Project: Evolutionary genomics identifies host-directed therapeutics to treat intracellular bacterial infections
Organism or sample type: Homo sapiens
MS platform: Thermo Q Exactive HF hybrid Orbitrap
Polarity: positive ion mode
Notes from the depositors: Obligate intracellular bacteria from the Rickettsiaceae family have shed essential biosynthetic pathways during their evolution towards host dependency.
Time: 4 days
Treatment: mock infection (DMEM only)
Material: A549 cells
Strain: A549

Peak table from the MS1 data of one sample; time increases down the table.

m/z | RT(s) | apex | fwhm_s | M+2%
761.5905 | 286 | 1.5e6 | 2 | -
1493.0753 | 286 | 1.5e6 | 4 | -
1519.0904 | 286 | 1.3e6 | 2 | -
703.6109 | 286 | 1.1e6 | 2 | -
1589.1340 | 286 | 8.6e5 | 6 | -
764.5579 | 286 | 7.5e6 | 5 | -
1446.0905 | 286 | 4.0e6 | 6 | -
882.5991 | 286 | 2.7e6 | 5 | -
1420.0705 | 286 | 2.2e6 | 6 | -
1520.0911 | 286 | 2.0e6 | 4 | -
798.5276 | 286 | 1.2e6 | 5 | -
838.6304 | 286 | 1.1e6 | 3 | -
730.1798 | 286 | 1.1e6 | 2 | -
734.5691 | 287 | 2.5e6 | 3 | -
1526.1125 | 287 | 2.5e6 | 5 | 48
1470.0632 | 287 | 2.1e6 | 2 | -
1496.0820 | 287 | 1.9e6 | 5 | -
818.6595 | 287 | 1.1e6 | 2 | -
759.5901 | 287 | 6.8e6 | 2 | -
570.5467 | 287 | 5.9e6 | 3 | -
662.5114 | 287 | 4.4e6 | 4 | -
676.5268 | 287 | 3.0e6 | 4 | -
1464.0867 | 287 | 1.3e6 | 3 | -
1558.1106 | 287 | 9.9e5 | 2 | -
1500.1004 | 288 | 1.0e7 | 4 | 41
1538.1128 | 288 | 7.3e6 | 5 | 42
760.5928 | 288 | 5.4e6 | 3 | -
774.5285 | 288 | 4.0e6 | 6 | -
1472.1014 | 288 | 3.5e6 | 3 | -
1524.1006 | 288 | 2.3e6 | 8 | -
747.5148 | 288 | 2.0e6 | 2 | -
1408.0697 | 288 | 1.7e6 | 3 | -
708.4945 | 288 | 1.3e6 | 3 | -
436.2535 | 288 | 1.2e6 | 2 | -
776.5862 | 288 | 1.1e6 | 3 | -
802.6029 | 288 | 1.0e6 | 3 | -
785.5781 | 288 | 5.4e6 | 5 | -
746.5131 | 288 | 2.4e6 | 5 | -
1437.0696 | 288 | 2.3e6 | 3 | -
638.4750 | 288 | 1.9e6 | 4 | -
830.5894 | 288 | 1.6e6 | 3 | -
812.5422 | 289 | 6.4e6 | 5 | -
856.5847 | 289 | 5.2e6 | 4 | -
736.5840 | 289 | 2.4e6 | 2 | -
1497.1029 | 289 | 1.7e6 | 5 | -
1478.1094 | 289 | 1.8e6 | 4 | -
301.7864 | 289 | 6.8e6 | 4 | -
1442.0756 | 289 | 1.8e6 | 2 | -
690.5783 | 289 | 1.4e6 | 4 | -
1421.1039 | 290 | 9.0e6 | 3 | 48
1564.1181 | 290 | 8.8e6 | 5 | 44
818.5895 | 290 | 5.5e6 | 9 | -
703.8731 | 290 | 3.1e6 | 4 | -
928.5907 | 290 | 5.9e6 | 4 | -
1419.1238 | 291 | 4.2e6 | 5 | -
725.5552 | 291 | 4.1e6 | 6 | -
1417.0968 | 291 | 2.4e6 | 2 | -
703.9004 | 291 | 8.1e6 | 6 | -
703.2315 | 291 | 7.9e6 | 6 | -
1462.1269 | 291 | 4.4e6 | 3 | -
703.2732 | 291 | 2.8e6 | 2 | -
1393.1119 | 292 | 7.9e6 | 4 | 36
1485.1347 | 292 | 1.1e7 | 6 | 47
720.5166 | 292 | 2.9e6 | 5 | -
726.5601 | 292 | 2.1e6 | 4 | -
1469.1276 | 292 | 1.5e6 | 2 | -
1509.1354 | 293 | 1.1e7 | 3 | 45
688.5275 | 293 | 1.1e7 | 4 | -
702.4979 | 293 | 5.7e6 | 4 | -
747.5639 | 293 | 4.2e6 | 3 | -
1467.0961 | 293 | 3.3e6 | 5 | -
708.8172 | 293 | 2.0e6 | 5 | -
698.3899 | 293 | 1.8e6 | 5 | -
1590.1313 | 293 | 6.1e6 | 4 | -
1562.1136 | 293 | 2.9e6 | 4 | -
665.4933 | 293 | 2.8e6 | 9 | -
829.6800 | 293 | 2.0e6 | 4 | -
930.6042 | 294 | 3.5e6 | 9 | -
696.4969 | 294 | 3.0e6 | 4 | -
629.5404 | 294 | 1.7e6 | 2 | -
1594.0992 | 294 | 2.0e6 | 3 | -
1472.0992 | 295 | 4.6e6 | 5 | -
862.6240 | 295 | 3.4e6 | 2 | -
676.5287 | 295 | 2.2e6 | 3 | -
707.8960 | 295 | 2.0e6 | 3 | -
577.5189 | 295 | 6.7e6 | 3 | -
664.4911 | 295 | 6.2e6 | 4 | -
1470.0775 | 295 | 5.1e6 | 3 | -
1543.0763 | 295 | 4.4e6 | 3 | -
707.5990 | 295 | 8.3e6 | 3 | -
690.5076 | 295 | 5.0e6 | 6 | -
706.6518 | 295 | 3.7e6 | 3 | -
807.6593 | 295 | 2.6e6 | 3 | -
1446.0828 | 295 | 1.9e6 | 3 | -
728.5200 | 296 | 7.3e6 | 3 | -
705.4560 | 296 | 4.5e6 | 4 | -
793.6397 | 296 | 2.3e6 | 2 | -
1421.0675 | 296 | 3.4e6 | 3 | -
1437.0681 | 296 | 3.1e6 | 3 | -
353.0107 | 296 | 2.8e6 | 3 | -
353.2616 | 296 | 2.3e6 | 2 | -
1476.1004 | 297 | 9.1e6 | 5 | -
706.8951 | 297 | 5.4e6 | 5 | -
1396.0739 | 297 | 5.3e6 | 2 | 59
1496.0995 | 297 | 3.6e6 | 3 | -
778.5764 | 297 | 2.6e6 | 3 | -
1526.1215 | 297 | 2.4e6 | 5 | -
706.1984 | 297 | 8.3e6 | 5 | -
764.5913 | 297 | 8.2e6 | 3 | -
706.8588 | 297 | 5.6e6 | 4 | -
1435.1120 | 297 | 2.6e6 | 2 | -
722.5099 | 298 | 6.5e6 | 3 | -
728.5579 | 298 | 3.2e6 | 3 | -
737.6412 | 298 | 2.0e6 | 3 | -
702.5425 | 298 | 9.9e6 | 3 | -
731.4125 | 298 | 6.2e6 | 5 | -
864.5659 | 298 | 2.8e6 | 5 | -
888.5696 | 298 | 9.2e6 | 5 | -
733.6782 | 298 | 7.3e6 | 2 | -
858.5989 | 298 | 3.6e6 | 5 | -
863.5622 | 299 | 4.8e6 | 4 | -
369.3512 | 299 | 3.0e6 | 5 | -
732.8995 | 300 | 1.0e7 | 2 | -
1564.1315 | 300 | 9.4e6 | 3 | -
790.6091 | 300 | 7.0e6 | 4 | -
1448.1044 | 300 | 9.3e6 | 6 | -
366.2685 | 300 | 4.9e6 | 3 | -
366.0176 | 300 | 4.8e6 | 3 | -
366.0317 | 300 | 4.0e6 | 3 | -
366.2826 | 300 | 3.2e6 | 3 | -
754.5350 | 301 | 4.4e6 | 7 | -
1502.1182 | 301 | 4.5e6 | 5 | -
1474.1160 | 301 | 4.0e6 | 8 | -
819.6552 | 301 | 2.5e6 | 4 | -
628.5381 | 301 | 7.2e6 | 7 | -
733.6562 | 301 | 5.5e6 | 6 | -
732.2239 | 301 | 5.0e6 | 6 | -
732.8650 | 301 | 3.5e6 | 5 | -
732.9284 | 302 | 7.7e6 | 2 | -
732.4125 | 302 | 4.8e6 | 6 | -
734.6847 | 302 | 3.2e6 | 11 | -
918.6048 | 302 | 3.3e6 | 3 | -
604.5370 | 302 | 2.9e6 | 8 | -
833.6758 | 302 | 2.9e6 | 10 | -
1524.1341 | 303 | 3.6e6 | 6 | -
930.6068 | 303 | 3.4e6 | 4 | -
858.5984 | 303 | 3.4e6 | 4 | -
794.5953 | 303 | 3.3e6 | 4 | -
510.4880 | 303 | 3.4e6 | 3 | -
577.5191 | 304 | 1.1e7 | 5 | -
1494.1309 | 304 | 5.0e6 | 3 | -
1570.1010 | 304 | 4.4e6 | 7 | -
1507.0920 | 304 | 4.2e6 | 3 | -
758.6731 | 304 | 3.4e6 | 2 | -
702.5067 | 304 | 1.6e6 | 2 | -
1463.1516 | 304 | 8.5e6 | 3 | -
714.5064 | 304 | 7.2e6 | 4 | -
704.5566 | 304 | 6.3e6 | 3 | -
758.9367 | 304 | 4.2e6 | 4 | -
767.5619 | 305 | 7.9e6 | 4 | -
1481.0771 | 305 | 7.4e6 | 7 | -
714.5431 | 305 | 4.4e6 | 4 | -
372.7736 | 305 | 1.9e6 | 8 | -
1544.0896 | 305 | 3.9e6 | 6 | -
758.2007 | 305 | 3.8e6 | 4 | -
758.9628 | 305 | 3.6e6 | 6 | -
1545.0921 | 306 | 6.1e6 | 5 | -
372.5228 | 306 | 2.2e6 | 7 | -
1454.0557 | 306 | 9.3e6 | 4 | -
1437.1346 | 306 | 7.2e6 | 5 | 45
664.4905 | 306 | 2.9e6 | 5 | -
808.6290 | 306 | 2.5e6 | 2 | -
1468.1105 | 306 | 7.3e6 | 4 | -
366.0302 | 306 | 2.1e6 | 3 | -
366.2811 | 306 | 1.7e6 | 3 | -
732.1820 | 307 | 6.0e6 | 6 | -
827.5613 | 307 | 2.2e6 | 6 | -
366.2697 | 307 | 2.0e6 | 3 | -
762.4973 | 307 | 1.5e6 | 4 | -
732.2003 | 307 | 7.0e6 | 6 | -
1480.0721 | 307 | 5.6e6 | 6 | -
1456.0633 | 307 | 4.1e6 | 4 | -
738.1225 | 307 | 2.3e6 | 6 | -
372.5342 | 307 | 2.1e6 | 7 | -
1452.0994 | 308 | 4.5e6 | 3 | -
615.5339 | 308 | 2.3e6 | 4 | -
826.5598 | 308 | 3.3e6 | 6 | -
1472.0758 | 309 | 3.3e6 | 5 | -
1483.0877 | 309 | 2.3e6 | 4 | -
520.5084 | 309 | 1.6e6 | 3 | -
682.5621 | 309 | 3.0e6 | 3 | -
875.5622 | 309 | 2.1e6 | 3 | -
758.9260 | 309 | 4.0e6 | 5 | -
892.5909 | 310 | 9.9e6 | 4 | -
758.2372 | 310 | 3.2e6 | 3 | -
845.6749 | 310 | 2.2e6 | 3 | -
1499.1069 | 310 | 5.5e6 | 3 | -
1506.0927 | 310 | 3.5e6 | 4 | -
759.9374 | 310 | 3.3e6 | 3 | -
1462.1200 | 310 | 3.3e6 | 4 | -
518.4929 | 310 | 2.4e6 | 3 | -
1422.0627 | 310 | 2.3e6 | 3 | -
379.2768 | 310 | 2.2e6 | 4 | -
379.0261 | 310 | 2.0e6 | 3 | -
1546.1000 | 311 | 1.1e7 | 4 | 81
759.7501 | 311 | 4.9e6 | 5 | -
536.5036 | 311 | 4.4e6 | 3 | -
859.6901 | 311 | 2.4e6 | 4 | -
781.5538 | 311 | 2.0e6 | 5 | -
379.0383 | 311 | 1.8e6 | 3 | -
759.5074 | 311 | 7.4e6 | 3 | -
757.3683 | 311 | 4.9e6 | 5 | -
780.5898 | 311 | 4.6e6 | 8 | -
379.2893 | 311 | 1.9e6 | 4 | -
918.6059 | 312 | 2.1e6 | 8 | -
780.5511 | 312 | 4.1e6 | 4 | -
1528.1359 | 312 | 3.8e6 | 4 | -
702.5426 | 312 | 2.9e6 | 5 | -
454.4614 | 312 | 2.6e6 | 3 | -
710.5123 | 312 | 5.2e6 | 4 | -
724.5264 | 312 | 5.1e6 | 5 | -
758.1689 | 312 | 3.5e6 | 5 | -
1572.1172 | 312 | 3.4e6 | 7 | -
800.5416 | 312 | 1.8e6 | 4 | -
354.2846 | 312 | 1.3e6 | 3 | -
549.4870 | 313 | 4.0e6 | 5 | -
550.4908 | 313 | 2.7e6 | 3 | -
754.5743 | 313 | 2.5e6 | 10 | -
728.5588 | 313 | 2.0e6 | 8 | -
1422.0834 | 314 | 2.6e6 | 3 | -
1479.1257 | 314 | 6.7e6 | 5 | -
842.6303 | 314 | 3.7e6 | 3 | -
1431.0281 | 314 | 3.7e6 | 4 | -
1480.0370 | 314 | 3.6e6 | 4 | -
599.5033 | 314 | 3.4e6 | 3 | -
1529.0520 | 314 | 2.2e6 | 3 | -
1533.1135 | 314 | 2.2e6 | 2 | -
1486.0866 | 314 | 2.0e6 | 3 | -
1472.0696 | 314 | 3.2e6 | 3 | -
1465.1049 | 314 | 2.9e6 | 2 | -
1555.1522 | 314 | 1.8e6 | 4 | -
604.5378 | 315 | 5.8e6 | 5 | -
1456.0364 | 315 | 5.4e6 | 6 | 42
719.5321 | 315 | 2.7e6 | 4 | -
1592.1625 | 315 | 2.3e6 | 4 | -
802.5583 | 315 | 1.9e6 | 3 | -
1576.1675 | 315 | 8.3e6 | 4 | 59
762.5811 | 315 | 3.1e6 | 8 | -
1509.1245 | 315 | 3.0e6 | 4 | -
653.5490 | 315 | 2.0e6 | 4 | -
865.5730 | 315 | 1.7e6 | 5 | -
1507.0572 | 316 | 2.4e6 | 2 | -
1424.1019 | 316 | 2.2e6 | 4 | -
603.5345 | 316 | 1.1e7 | 5 | -
575.5034 | 316 | 5.1e6 | 10 | -
1536.1606 | 316 | 1.3e6 | 2 | -
1508.1256 | 316 | 3.1e6 | 5 | -
550.4911 | 316 | 1.6e6 | 3 | -
1406.0266 | 317 | 2.2e6 | 5 | -
1475.1179 | 317 | 1.2e7 | 12 | -
1512.1829 | 317 | 5.3e6 | 2 | -
1579.0778 | 317 | 2.9e6 | 5 | -
889.5796 | 318 | 1.1e7 | 6 | 19
863.5642 | 318 | 8.7e6 | 5 | -
1384.1119 | 318 | 5.1e6 | 4 | -
1534.1536 | 318 | 2.6e6 | 3 | -
605.5416 | 318 | 1.5e6 | 3 | -
704.5570 | 318 | 8.5e6 | 4 | -
1408.1121 | 318 | 7.4e6 | 4 | 50
1462.1171 | 318 | 7.0e6 | 4 | -
630.5535 | 318 | 6.4e6 | 6 | -
1469.1578 | 318 | 2.8e6 | 3 | -
1433.1063 | 318 | 2.7e6 | 2 | -
1484.0525 | 318 | 1.5e6 | 3 | -
1526.1490 | 318 | 1.1e7 | 12 | -
1438.1216 | 318 | 8.9e6 | 3 | 39
1458.1187 | 318 | 7.0e6 | 4 | -
1537.1902 | 318 | 5.4e6 | 4 | 45
1445.1645 | 318 | 4.0e6 | 3 | -
301.7860 | 318 | 3.9e6 | 3 | -
625.5193 | 318 | 3.2e6 | 6 | -
1554.0600 | 318 | 1.6e6 | 3 | -
301.7968 | 319 | 6.6e6 | 8 | -
1499.1779 | 319 | 4.0e6 | 2 | -
788.5962 | 319 | 2.6e6 | 7 | -
737.5312 | 319 | 2.2e6 | 4 | -
1581.0866 | 319 | 1.8e6 | 3 | -
672.4959 | 319 | 1.2e6 | 2 | -
746.1950 | 319 | 1.1e6 | 2 | -
1513.1298 | 319 | 6.1e6 | 3 | -
764.5329 | 319 | 1.9e6 | 3 | -
759.7567 | 319 | 1.8e6 | 3 | -
784.1823 | 319 | 1.7e6 | 7 | -
1439.0323 | 319 | 1.7e6 | 2 | -
1492.1310 | 320 | 5.8e6 | 4 | -
736.5276 | 320 | 2.6e6 | 8 | -
731.6083 | 320 | 2.3e6 | 4 | -
536.5041 | 320 | 2.0e6 | 4 | -
1471.1775 | 320 | 2.0e6 | 4 | -
1494.0830 | 320 | 6.2e6 | 4 | -
1483.0626 | 320 | 4.5e6 | 6 | -
1514.0519 | 320 | 7.7e6 | 3 | -
838.5594 | 320 | 5.7e6 | 5 | -
1535.1384 | 320 | 2.2e6 | 4 | -
1440.0719 | 320 | 1.2e6 | 3 | -
1506.0822 | 321 | 1.0e7 | 3 | -
1496.0497 | 321 | 5.9e6 | 3 | 68
1457.0734 | 321 | 3.4e6 | 3 | -
1538.1573 | 321 | 3.0e6 | 3 | -
607.5087 | 321 | 2.4e6 | 4 | -
1520.1049 | 321 | 2.4e6 | 3 | -
1560.1312 | 321 | 2.2e6 | 4 | -
784.9729 | 321 | 1.7e6 | 4 | -
1464.0380 | 321 | 9.0e6 | 3 | -
1465.1459 | 321 | 7.4e6 | 5 | -
1482.0687 | 321 | 5.2e6 | 9 | -
778.5452 | 321 | 1.4e6 | 5 | -
1532.0993 | 322 | 9.0e6 | 3 | 70
1446.0299 | 322 | 4.3e6 | 2 | -
1540.1090 | 322 | 2.3e6 | 3 | -
785.6720 | 322 | 2.1e6 | 2 | -
1563.0809 | 322 | 1.7e6 | 3 | -
1414.0369 | 322 | 2.9e6 | 2 | -
1510.1554 | 322 | 7.1e6 | 7 | -
1416.0748 | 322 | 4.0e6 | 3 | 55
1559.1282 | 322 | 3.5e6 | 4 | -
1521.1045 | 322 | 3.4e6 | 2 | -
1565.1704 | 322 | 1.9e6 | 4 | -
740.5562 | 322 | 1.7e6 | 4 | -
1471.0934 | 322 | 1.2e6 | 2 | -
1556.1652 | 323 | 5.7e6 | 5 | 59
1527.1557 | 323 | 8.0e6 | 12 | -
1432.1110 | 323 | 5.3e6 | 4 | -
719.5031 | 323 | 2.9e6 | 2 | -
666.5065 | 323 | 1.8e6 | 4 | -
1484.1437 | 324 | 9.6e6 | 2 | -
813.6098 | 324 | 6.9e6 | 7 | -
823.6040 | 324 | 3.8e6 | 13 | -
728.5219 | 324 | 3.7e6 | 3 | -
718.2222 | 324 | 3.3e6 | 6 | -
1587.0799 | 324 | 1.4e6 | 2 | -
1578.1812 | 324 | 5.6e6 | 10 | -
744.5474 | 324 | 4.4e6 | 4 | -
718.5139 | 324 | 3.7e6 | 4 | -
1583.1790 | 324 | 1.3e6 | 4 | -
1552.1629 | 325 | 8.9e6 | 14 | -
1540.1771 | 325 | 4.3e6 | 8 | -
524.5037 | 325 | 2.9e6 | 4 | -
1536.1727 | 325 | 7.3e6 | 5 | -
577.5187 | 325 | 2.3e6 | 7 | -
704.5578 | 326 | 8.2e6 | 4 | -
1579.1857 | 326 | 5.9e6 | 9 | -
226.6472 | 326 | 2.9e6 | 6 | -
601.5187 | 326 | 1.1e6 | 5 | -
822.5996 | 326 | 6.3e6 | 9 | -
226.6538 | 326 | 2.4e6 | 6 | -
757.5932 | 326 | 2.1e6 | 16 | -
892.5896 | 326 | 2.1e6 | 5 | -
976.6842 | 326 | 2.1e6 | 5 | -
226.9042 | 326 | 1.6e6 | 5 | -
744.9600 | 326 | 1.4e6 | 2 | -
1562.1857 | 326 | 4.8e6 | 5 | -
806.6041 | 326 | 2.3e6 | 7 | -
990.7010 | 326 | 1.9e6 | 4 | -
915.5952 | 326 | 1.7e6 | 9 | -
762.5991 | 326 | 1.7e6 | 3 | -
226.8984 | 326 | 1.6e6 | 4 | -
932.6216 | 327 | 1.1e7 | 9 | -
891.5865 | 327 | 9.8e6 | 6 | -
692.5230 | 327 | 7.8e6 | 8 | -
1566.1885 | 327 | 2.1e6 | 5 | -
977.6893 | 327 | 1.4e6 | 3 | -
719.6728 | 328 | 5.9e6 | 2 | -
1588.2032 | 328 | 1.6e6 | 2 | -
717.4670 | 328 | 4.0e6 | 4 | -
754.5745 | 329 | 9.4e6 | 4 | -
1460.1406 | 329 | 7.8e6 | 4 | -
719.9308 | 329 | 2.6e6 | 4 | -
655.5653 | 329 | 2.0e6 | 5 | -
341.3046 | 329 | 1.3e6 | 5 | -
718.2422 | 329 | 5.2e6 | 4 | -
1492.1605 | 329 | 4.2e6 | 4 | -
719.5175 | 329 | 3.8e6 | 3 | -
886.6323 | 329 | 2.4e6 | 4 | -
934.6300 | 329 | 2.4e6 | 7 | -
894.6054 | 329 | 2.1e6 | 3 | -
711.5673 | 329 | 1.3e6 | 3 | -
1538.1861 | 329 | 5.9e6 | 9 | -
802.5588 | 329 | 3.3e6 | 10 | -
1557.1717 | 329 | 2.4e6 | 4 | -
1564.0902 | 329 | 1.6e6 | 5 | -
1392.0793 | 330 | 5.9e6 | 2 | 34
718.9272 | 330 | 5.9e6 | 5 | -
1580.1902 | 330 | 3.2e6 | 12 | -
740.5558 | 330 | 2.8e6 | 4 | -
788.5967 | 330 | 1.7e6 | 5 | -
1419.0912 | 330 | 2.8e6 | 3 | -
1424.1414 | 330 | 2.5e6 | 3 | -
785.5449 | 330 | 2.3e6 | 3 | -
744.9547 | 330 | 1.7e6 | 3 | -
